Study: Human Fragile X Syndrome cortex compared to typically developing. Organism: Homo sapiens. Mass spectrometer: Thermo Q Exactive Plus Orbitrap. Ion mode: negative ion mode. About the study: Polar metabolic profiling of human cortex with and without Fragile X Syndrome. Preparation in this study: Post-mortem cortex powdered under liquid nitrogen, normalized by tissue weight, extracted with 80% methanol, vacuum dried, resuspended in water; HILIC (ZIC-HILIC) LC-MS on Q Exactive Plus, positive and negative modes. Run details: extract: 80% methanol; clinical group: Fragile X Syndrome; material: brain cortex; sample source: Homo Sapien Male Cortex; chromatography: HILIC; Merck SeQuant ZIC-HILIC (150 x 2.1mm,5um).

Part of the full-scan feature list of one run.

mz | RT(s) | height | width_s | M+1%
88.039 | 886 | 4.9e5 | 7 | 3
76.969 | 893 | 7.9e5 | 32 | -
166.053 | 896 | 3.6e5 | 9 | -
89.023 | 902 | 4.4e6 | 12 | -
94.979 | 902 | 2.1e6 | 47 | -
106.040 | 902 | 1.2e6 | 6 | -
166.053 | 905 | 3.7e5 | 7 | -
107.035 | 908 | 6.3e5 | 22 | 4
109.039 | 908 | 3.8e5 | 16 | -
132.056 | 908 | 3.6e5 | 18 | 7
106.040 | 909 | 1.7e6 | 9 | 6
88.039 | 916 | 4.2e5 | 23 | -
106.040 | 918 | 1.5e6 | 4 | -
93.033 | 924 | 1.0e6 | 22 | -
88.039 | 924 | 4.3e5 | 6 | -
166.053 | 924 | 3.7e5 | 18 | -
106.040 | 925 | 1.1e6 | 10 | -
106.040 | 931 | 7.9e5 | 6 | -
89.023 | 932 | 4.3e6 | 12 | -
89.023 | 938 | 4.3e6 | 10 | -
106.040 | 938 | 7.6e5 | 6 | -
130.086 | 938 | 5.3e5 | 7 | -
166.053 | 938 | 3.6e5 | 10 | -
106.040 | 947 | 6.3e5 | 6 | -
88.039 | 953 | 3.9e5 | 26 | -
89.023 | 954 | 4.6e6 | 18 | -
130.086 | 954 | 6.4e5 | 31 | -
106.040 | 985 | 6.1e5 | 6 | -
